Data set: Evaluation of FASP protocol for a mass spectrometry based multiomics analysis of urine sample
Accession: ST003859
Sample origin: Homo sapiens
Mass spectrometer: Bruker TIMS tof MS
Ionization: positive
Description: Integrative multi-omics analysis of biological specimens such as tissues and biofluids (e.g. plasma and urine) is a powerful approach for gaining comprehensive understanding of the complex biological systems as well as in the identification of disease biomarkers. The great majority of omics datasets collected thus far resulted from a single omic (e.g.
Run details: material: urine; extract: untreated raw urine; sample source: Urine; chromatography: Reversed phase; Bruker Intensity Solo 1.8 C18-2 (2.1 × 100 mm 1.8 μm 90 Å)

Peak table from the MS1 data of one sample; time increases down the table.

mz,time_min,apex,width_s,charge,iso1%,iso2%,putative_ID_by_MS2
314.155,5.78,1.5e4,4,1,16,-,
331.218,5.78,1.0e4,5,1,19,-,
197.064,5.80,9.4e4,5,1,10,1,C7H9N4O3+
256.126,5.80,1.5e4,5,1,14,-,
356.129,5.80,1.2e4,6,1,24,-,C16H22NO8+
140.043,5.80,1.0e4,5,1,9,-,C5H6N3O2+
298.093,5.81,1.5e4,5,1,16,-,
276.177,5.81,1.4e4,4,1,15,-,
180.099,5.82,1.1e4,5,1,12,-,
196.058,5.83,2.5e4,6,-,-,-,
393.218,5.83,2.0e4,6,1,22,3,
292.150,5.83,1.2e4,5,1,23,-,
324.187,5.84,1.4e4,5,1,20,-,
254.099,5.84,1.3e4,5,-,-,-,
121.027,5.86,1.4e4,6,1,10,-,C7H5O2+
281.146,5.87,1.3e4,4,1,21,-,
304.146,5.88,5.3e4,6,1,14,2,C12H22N3O6+
338.083,5.90,4.1e4,6,-,-,-,
286.136,5.90,1.2e4,5,1,16,-,
86.095,5.90,1.0e4,6,-,-,-,
247.126,5.91,7.4e4,6,1,12,2,C10H19N2O5+
201.121,5.91,1.8e4,6,1,11,-,
132.100,5.91,1.2e4,6,-,-,-,
261.141,5.92,5.2e4,5,1,14,6,
296.145,5.92,3.8e4,4,1,17,-,
316.171,5.93,3.3e4,4,1,17,-,
115.052,5.93,1.7e4,5,1,13,-,
118.063,5.94,3.9e4,5,1,9,-,C8H8N+
91.053,5.94,2.9e4,4,1,7,-,C7H7+
89.037,5.94,1.7e4,4,-,-,-,
326.155,5.94,1.4e4,3,1,18,-,
63.022,5.94,1.3e4,4,1,8,-,
117.055,5.94,1.1e4,5,-,-,-,
188.068,5.95,1.9e5,5,1,14,1,
146.058,5.95,6.2e4,5,1,9,-,C9H8NO+
144.079,5.95,3.2e4,5,1,12,-,
143.071,5.95,1.4e4,5,-,-,-,
170.058,5.95,1.3e4,5,1,17,-,
205.094,5.95,1.4e5,5,1,14,1,
530.170,5.96,4.6e4,3,1,29,6,
244.151,5.97,1.1e5,5,1,17,2,C12H22NO4+
302.192,5.97,1.2e4,5,1,14,-,
304.171,5.97,1.0e4,5,1,12,-,
85.027,5.97,1.0e4,4,-,-,-,
185.078,5.98,1.5e4,5,1,11,-,
295.161,5.98,1.2e4,5,1,17,-,
281.109,5.99,2.4e4,6,-,-,-,
330.077,6.00,1.9e4,6,1,14,4,
124.049,6.00,1.0e4,5,1,8,-,
181.069,6.01,8.5e4,5,1,9,2,
326.082,6.01,4.5e4,5,1,19,-,
326.033,6.02,4.5e4,5,1,14,10,
150.053,6.02,4.2e4,10,1,9,-,
288.177,6.02,3.9e4,8,1,15,3,
195.074,6.02,2.6e4,6,1,12,-,
132.042,6.02,2.3e4,11,1,13,-,
257.182,6.02,1.8e4,4,1,13,-,
197.053,6.02,1.1e4,5,1,13,-,
120.042,6.02,1.0e4,6,1,9,-,C7H6NO+
413.136,6.08,1.3e5,5,1,21,3,
281.095,6.08,1.1e5,5,1,12,2,
261.141,6.08,1.3e4,5,-,-,-,
255.130,6.08,1.2e4,6,1,13,-,
354.150,6.10,3.8e4,5,1,18,4,C17H24NO7+
348.064,6.10,3.8e4,10,1,16,-,
169.047,6.11,1.2e4,7,1,12,-,
367.058,6.11,1.2e4,7,1,19,-,
196.058,6.14,4.1e4,6,1,12,3,C9H10NO4+
121.026,6.14,1.2e4,7,-,-,-,
281.109,6.15,3.9e4,5,1,20,-,
316.171,6.15,1.6e4,6,1,17,-,
342.082,6.15,1.3e4,5,-,-,-,
346.218,6.15,1.2e4,5,1,22,-,
284.058,6.15,1.0e4,6,1,11,12,
211.079,6.16,1.5e4,5,1,12,-,
386.187,6.16,1.0e4,5,1,27,-,
340.098,6.17,4.7e4,6,1,16,-,C15H18NO8+
246.166,6.18,3.0e5,5,1,17,2,C12H24NO4+
187.094,6.18,2.0e4,5,-,-,-,
85.027,6.18,1.4e4,5,1,5,-,
310.088,6.18,9.9e3,8,1,18,8,
211.055,6.22,3.1e4,6,1,11,-,
206.042,6.22,1.3e4,5,1,13,-,C10H8NO4+
254.172,6.25,1.1e4,4,1,15,-,
338.130,6.26,1.9e4,5,1,17,-,
151.037,6.27,1.3e5,6,1,12,1,
226.068,6.27,1.1e5,6,1,13,2,C10H12NO5+
329.202,6.27,6.3e4,5,1,17,3,
248.049,6.27,3.7e4,6,1,12,3,
281.109,6.28,6.0e4,6,1,13,3,
197.126,6.28,1.1e4,5,1,18,-,
235.104,6.29,1.0e4,6,1,19,-,
192.103,6.30,2.1e4,5,1,11,6,
175.076,6.30,1.1e4,5,1,9,-,
201.157,6.31,1.5e4,5,1,12,-,
381.182,6.33,2.4e4,6,1,22,-,
210.110,6.33,1.1e4,6,-,-,-,
330.161,6.33,1.1e4,6,1,18,-,
287.156,6.33,1.0e4,6,-,-,-,
318.187,6.35,7.4e4,4,1,19,2,
320.156,6.36,9.9e3,5,1,20,-,
326.083,6.37,1.5e4,6,1,16,-,
295.125,6.39,2.3e4,5,1,16,-,
311.065,6.41,2.9e4,6,1,15,-,C13H15N2O5S+
181.058,6.41,1.6e4,6,1,11,-,
333.111,6.41,1.4e4,6,1,17,-,
310.161,6.41,1.1e4,4,1,18,-,
340.171,6.42,1.9e4,5,1,24,-,
78.033,6.44,1.2e4,8,1,7,-,
266.135,6.45,9.3e4,5,1,21,3,C14H20NO4+
197.126,6.45,1.6e4,6,1,15,-,
188.068,6.48,3.7e4,6,1,13,-,C11H10NO2+
300.176,6.48,2.2e4,5,1,16,-,CAR 8:2;O; C15H25NO5 [M+H]+
60.080,6.49,7.0e4,5,1,3,-,
247.141,6.49,4.1e4,5,1,15,3,C14H19N2O2 [M]+
545.130,6.50,1.5e4,6,1,24,13,
427.152,6.51,1.2e4,5,1,21,-,
330.186,6.53,7.3e4,5,1,19,3,
276.177,6.53,1.6e4,5,1,19,-,
144.042,6.53,1.0e4,6,-,-,-,C9H6NO+
423.134,6.53,1.0e4,8,1,21,-,
190.047,6.54,2.5e4,6,-,-,-,
441.144,6.54,1.3e4,9,-,-,-,
89.037,6.54,1.2e4,4,1,6,-,
340.098,6.55,2.2e4,7,1,16,-,
362.080,6.55,1.3e4,6,1,17,-,
276.122,6.55,1.1e4,3,1,15,-,
258.166,6.57,1.3e4,5,-,-,-,
325.171,6.57,1.9e4,5,-,-,-,
314.167,6.57,1.5e4,4,1,18,-,
263.135,6.58,5.7e4,5,1,18,2,
143.068,6.58,1.0e4,6,-,-,-,
393.146,6.58,9.9e3,5,1,18,-,
341.166,6.59,1.1e5,5,1,22,3,
70.064,6.59,1.6e4,5,1,5,-,
525.187,6.59,1.0e4,5,1,25,8,
197.126,6.61,2.3e4,6,1,13,-,
338.082,6.64,8.8e4,6,1,20,-,
292.154,6.68,7.3e4,9,1,14,6,
195.085,6.69,4.2e4,6,1,9,-,
316.117,6.69,3.2e4,4,1,18,5,
377.138,6.70,1.2e4,7,1,18,6,
225.120,6.72,1.1e4,6,1,13,-,
459.123,6.73,1.3e4,5,1,31,7,
302.192,6.75,6.3e4,6,1,18,-,
209.078,6.79,1.4e4,7,1,13,-,
316.207,6.80,2.1e4,5,1,15,-,
347.119,6.80,1.4e4,5,1,18,-,
402.134,6.80,1.3e4,7,1,20,-,
226.104,6.80,1.0e4,6,-,-,-,
560.989,6.83,1.2e4,4,3,82,-,
243.130,6.85,6.1e4,6,-,-,-,C11H19N2O4+
438.229,6.85,3.4e4,5,1,21,6,
263.099,6.85,2.2e4,5,1,17,-,
260.182,6.86,3.7e4,5,1,16,2,
332.202,6.89,2.4e4,8,1,18,3,
265.114,6.93,7.8e5,9,-,-,-,C13H16N2O4 [M+H]+
102.054,6.94,1.3e4,7,-,-,-,
267.120,6.95,3.0e4,8,1,11,-,
86.095,6.95,9.8e3,10,1,6,-,
319.161,6.96,1.0e5,4,1,20,3,
529.222,6.97,1.5e4,8,1,28,8,C26H33N4O8+
56.049,6.97,1.4e4,8,-,-,-,
130.048,6.98,8.5e5,8,1,5,1,
248.088,6.98,2.5e5,8,1,15,2,
266.118,6.98,2.4e5,8,-,-,-,
84.043,6.98,2.3e5,8,1,5,-,C4H6NO+
247.104,6.98,1.5e5,8,1,17,-,
129.064,6.98,1.5e5,8,-,-,-,
265.135,6.98,9.8e4,7,-,-,-,
147.074,6.98,9.5e4,8,-,-,-,
136.074,6.98,9.4e4,8,-,-,-,C8H10NO+
101.070,6.98,4.8e4,7,1,4,-,
219.110,6.98,4.2e4,8,1,15,-,
91.053,6.98,3.8e4,8,1,9,-,C7H7+
83.059,6.98,3.0e4,8,-,-,-,
265.574,6.98,2.2e4,8,-,-,-,
220.094,6.98,1.8e4,8,1,15,3,
337.171,6.99,5.2e4,5,1,18,-,
551.203,6.99,4.1e4,9,1,32,10,C26H32N4NaO8+
303.070,6.99,1.0e4,10,1,17,-,
287.096,7.00,2.6e5,9,1,17,2,
339.186,7.00,1.3e4,5,1,18,-,
328.207,7.04,1.0e4,9,1,20,-,
105.032,7.05,2.3e5,7,1,8,-,
77.037,7.05,6.5e4,8,1,6,-,
81.032,7.05,1.0e4,7,-,-,-,
180.063,7.06,6.7e5,6,1,11,1,C9H10NO3+
202.044,7.06,1.9e5,6,1,11,1,
53.038,7.06,5.9e4,6,1,5,-,
50.014,7.06,3.6e4,6,-,-,-,
51.022,7.06,3.6e4,6,1,6,-,
223.093,7.06,1.6e4,5,1,15,-,
576.121,7.06,1.3e4,5,1,30,9,
53.001,7.06,1.3e4,6,1,6,-,
421.105,7.06,1.2e4,5,1,23,-,C18H22NaO10+
416.149,7.06,1.0e4,5,1,24,7,C18H26NO10+
243.130,7.07,2.0e4,10,1,14,4,C11H19N2O4+
297.084,7.07,1.3e4,6,1,13,-,
340.098,7.09,2.6e4,6,1,20,-,C15H18NO8+
272.182,7.12,2.4e5,4,1,20,2,C14H26NO4+
328.098,7.14,1.6e4,7,1,19,-,
319.122,7.15,3.7e4,6,1,18,3,
237.120,7.15,1.2e4,6,1,16,-,
279.130,7.15,5.6e4,6,1,19,3,
219.110,7.15,1.1e4,6,-,-,-,
344.202,7.18,2.7e4,5,1,23,-,
433.230,7.18,2.7e4,5,1,28,6,
312.212,7.18,1.8e4,4,1,20,-,
316.207,7.19,2.3e4,5,1,21,-,
177.052,7.22,6.9e4,7,1,11,1,
296.145,7.22,1.4e4,4,1,17,-,
283.111,7.23,2.3e4,6,-,-,-,
252.083,7.23,2.0e4,7,1,17,-,C12H14NO5+
243.119,7.23,1.5e4,5,-,-,-,
335.155,7.27,1.8e4,4,1,21,4,
220.057,7.29,1.1e4,5,1,12,-,
449.193,7.30,1.6e4,9,1,26,6,
304.125,7.32,1.3e5,8,1,20,3,C15H18N3O4+
304.207,7.32,1.1e5,5,1,20,4,
326.106,7.32,3.1e4,7,1,15,4,
130.063,7.32,2.6e4,7,1,11,-,C9H8N+
272.182,7.33,2.5e4,5,1,20,-,
466.219,7.34,1.2e4,5,1,34,10,
330.223,7.36,2.1e4,6,1,21,-,
261.141,7.36,1.3e4,6,1,20,-,
267.127,7.37,1.3e4,7,1,14,-,
284.182,7.38,2.9e4,5,1,18,3,C15H26NO4+
225.107,7.39,2.3e4,6,-,-,-,
480.180,7.41,1.3e4,6,1,29,9,
245.146,7.43,1.9e4,7,1,15,-,C11H21N2O4+
162.053,7.44,1.1e4,8,-,-,-,
329.170,7.44,1.0e4,6,1,25,-,
264.156,7.45,3.8e4,5,1,17,2,
297.140,7.45,1.4e4,6,1,18,-,
346.218,7.46,1.8e4,5,1,22,-,
332.238,7.46,1.8e4,11,1,21,-,
462.227,7.47,1.1e4,6,1,28,-,
211.141,7.49,4.0e4,6,1,16,-,
344.238,7.49,1.0e5,5,1,24,3,
360.064,7.49,1.1e4,8,1,21,-,
272.182,7.50,4.5e4,5,1,20,-,C14H26NO4+
342.223,7.52,1.1e5,5,1,22,-,
336.139,7.52,1.7e4,5,1,26,4,
381.113,7.53,1.8e4,8,1,22,-,
229.046,7.54,1.5e4,8,1,17,-,
302.192,7.55,4.4e4,5,1,18,3,
396.163,7.58,2.1e4,5,1,18,7,
297.140,7.59,1.9e4,6,1,18,5,
319.122,7.59,1.2e4,5,1,18,7,
288.080,7.59,1.0e4,7,1,20,-,
307.075,7.65,4.3e4,7,1,15,-,
61.039,7.65,4.0e4,7,-,-,-,
266.099,7.65,3.3e4,7,1,17,-,
249.072,7.65,2.5e4,7,1,15,-,
130.048,7.65,1.6e4,7,1,7,-,
302.119,7.65,1.3e4,7,1,18,7,
213.052,7.65,1.2e4,7,1,14,-,
475.319,7.67,1.0e4,5,1,27,-,
453.337,7.68,3.7e4,5,1,26,5,
403.152,7.69,1.2e4,6,-,-,-,
274.197,7.72,1.0e5,6,1,18,3,
328.207,7.74,1.2e4,7,1,24,-,
203.107,7.75,1.7e4,5,1,11,6,
220.133,7.75,1.2e4,5,1,11,7,
257.146,7.79,6.4e4,7,1,16,3,
176.068,7.81,2.2e4,9,1,11,-,C10H10NO2+
374.079,7.81,1.6e4,8,-,-,-,
241.200,7.82,2.3e4,4,2,31,-,
330.223,7.83,3.5e4,5,1,17,-,
283.125,7.83,1.7e4,8,1,16,10,
186.110,7.89,1.3e4,7,1,12,-,
218.208,7.91,1.7e4,5,1,14,-,
205.083,7.92,1.2e4,8,1,15,-,
332.238,7.93,1.5e4,5,1,24,4,
374.249,7.97,1.9e4,6,1,21,-,
227.125,7.97,1.4e4,6,1,16,-,
286.197,7.98,5.2e5,6,1,20,3,C15H28NO4+
507.234,7.99,2.4e4,9,1,25,-,
285.145,8.00,2.0e4,7,1,20,-,
267.134,8.00,1.3e4,7,1,19,-,
269.146,8.01,1.9e4,8,1,18,-,C13H21N2O4+
328.207,8.04,1.4e4,10,1,19,-,C17H30NO5+
267.119,8.12,1.3e4,3,1,22,-,
289.033,8.12,1.0e4,8,1,10,-,
374.248,8.14,1.8e4,6,-,-,-,
271.161,8.15,3.3e4,6,1,20,-,
288.213,8.18,8.4e4,7,1,20,3,
191.068,8.19,3.9e4,7,1,15,-,
298.197,8.19,1.5e4,6,1,22,-,
330.223,8.20,1.1e5,6,1,23,3,
259.162,8.20,1.4e4,7,1,15,-,C12H23N2O4+
356.238,8.21,1.6e4,5,1,20,-,
289.112,8.21,1.3e4,7,1,19,9,
267.130,8.22,2.4e4,6,1,17,-,
239.136,8.22,2.1e4,7,1,15,-,
400.264,8.23,3.4e4,5,1,25,-,
701.484,8.24,2.1e4,3,1,45,11,
679.502,8.25,7.4e4,5,1,41,10,
197.078,8.25,1.2e4,8,-,-,-,
416.310,8.26,1.2e4,5,1,30,6,
402.279,8.27,1.2e4,6,-,-,-,
340.255,8.28,1.4e5,5,2,44,-,
315.118,8.29,3.9e4,8,1,19,3,
297.108,8.29,2.7e4,8,1,22,4,
312.212,8.30,5.8e4,5,1,21,3,
407.158,8.30,1.3e4,6,1,24,-,
293.134,8.31,2.0e4,8,-,-,-,
308.181,8.32,6.9e4,5,1,19,-,
379.206,8.34,1.6e4,7,1,24,-,
311.200,8.36,4.0e4,8,-,-,-,
371.165,8.36,3.7e4,6,1,19,3,
429.167,8.36,3.4e4,8,1,20,5,C18H30NaO10+
231.156,8.36,2.8e4,8,1,15,-,
389.175,8.36,2.2e4,8,1,21,3,
195.135,8.36,2.0e4,8,1,17,-,
407.185,8.36,1.5e4,7,1,21,-,
288.213,8.37,5.6e4,5,1,18,3,
241.140,8.39,1.2e4,6,1,17,-,C13H21O4+
300.213,8.39,4.2e5,6,1,21,3,C16H30NO4+
475.241,8.41,4.0e4,6,1,25,7,
330.223,8.45,3.4e4,5,-,-,-,
303.191,8.45,1.2e4,7,1,19,-,
595.341,8.48,2.5e4,5,1,36,7,
365.188,8.48,1.7e4,6,-,-,-,
551.169,8.53,1.2e4,7,-,-,-,
254.135,8.53,1.2e4,8,1,16,-,
147.074,8.53,1.0e4,7,-,-,-,
271.161,8.54,1.0e5,8,1,21,3,
331.223,8.54,1.5e4,10,-,-,-,
407.158,8.55,1.4e4,8,1,24,-,
170.058,8.56,1.5e5,8,1,14,-,
245.089,8.56,6.1e4,8,1,15,-,C13H13N2O3+
115.052,8.56,1.5e4,8,1,10,-,
130.048,8.56,1.4e4,8,-,-,-,C5H8NO3+
358.254,8.56,1.4e4,6,1,21,-,
267.070,8.56,1.1e4,8,-,-,-,C13H12N2NaO3+
293.143,8.57,2.5e4,7,1,16,-,C13H22N2NaO4+
219.098,8.59,3.3e4,8,1,17,-,C13H15O3+
237.109,8.59,2.1e4,8,1,16,-,
310.197,8.60,3.3e5,7,1,22,-,
247.104,8.60,1.4e4,8,1,19,-,
452.185,8.62,3.0e4,8,1,26,-,C22H30NO9+
312.212,8.63,3.7e4,16,-,-,-,C17H30NO4+
288.213,8.63,1.5e4,6,1,19,-,
300.213,8.64,8.4e4,7,1,21,4,C16H30NO4+
458.196,8.65,1.1e4,7,-,-,-,
206.078,8.66,2.5e4,6,1,13,-,C11H12NO3+
131.047,8.66,1.7e4,8,1,14,-,C9H7O+
313.160,8.71,1.1e4,7,1,29,-,
450.170,8.72,2.0e4,9,1,30,-,
281.145,8.73,3.3e4,7,1,18,-,
331.222,8.73,2.0e4,6,1,22,-,
507.252,8.73,2.0e4,7,1,29,-,
313.213,8.73,1.8e4,7,-,-,-,
489.241,8.73,1.0e4,6,1,32,-,
326.192,8.74,5.0e4,5,1,25,3,
235.166,8.74,1.1e4,8,1,15,-,
239.136,8.75,3.3e4,7,1,13,-,C12H19N2O3+
336.212,8.77,1.3e4,6,1,22,-,
263.103,8.78,1.2e4,8,1,20,-,
281.113,8.79,6.0e4,9,1,18,3,C18H17O3+
497.135,8.79,2.2e4,9,1,28,7,C24H26NaO10+
344.238,8.79,1.3e4,6,1,22,4,
535.185,8.79,1.0e4,8,-,-,-,
299.123,8.80,8.9e4,9,1,23,3,C18H19O4+
492.180,8.80,1.3e4,9,1,27,-,
475.153,8.80,1.2e4,9,1,32,-,C24H27O10+
285.181,8.81,1.4e4,8,-,-,-,
356.238,8.84,1.9e4,8,-,-,-,
243.156,8.84,1.5e4,6,1,17,-,
302.228,8.85,6.3e5,6,1,20,3,
302.719,8.85,1.0e4,5,-,-,-,
454.201,8.88,3.1e4,5,1,25,6,C22H32NO9+
479.221,8.88,2.1e4,8,1,27,-,
321.201,8.89,4.6e4,8,1,20,4,
497.231,8.89,3.7e4,8,1,29,6,
303.191,8.89,3.5e4,8,1,20,-,
330.223,8.89,1.6e4,6,-,-,-,
519.213,8.89,1.4e4,8,1,29,-,
257.186,8.89,1.2e4,8,1,19,-,
231.138,8.91,4.5e4,5,1,15,5,C12H23O2S+
248.164,8.91,2.9e4,5,1,15,5,
347.217,8.93,4.1e4,7,1,25,-,
365.227,8.93,2.6e4,8,1,30,-,C21H33O5+
329.206,8.93,1.5e4,8,-,-,-,
314.228,8.93,1.2e5,6,1,21,3,C17H32NO4+
349.232,8.96,1.0e4,9,1,27,-,
543.272,8.97,3.2e4,8,1,32,7,C27H43O11+
331.222,8.97,1.9e4,8,1,22,-,
329.170,8.97,1.5e4,8,1,25,-,
450.170,8.97,1.3e4,9,-,-,-,
346.254,8.98,1.3e4,5,1,17,-,
312.212,9.00,7.4e4,6,1,22,-,
425.136,9.01,1.6e4,8,1,22,-,
267.119,9.02,9.8e3,7,1,17,-,
465.188,9.05,4.6e4,10,-,-,-,
344.238,9.09,1.0e4,6,1,22,-,
246.239,9.11,1.7e4,5,1,16,-,
288.155,9.11,1.0e4,8,1,21,-,
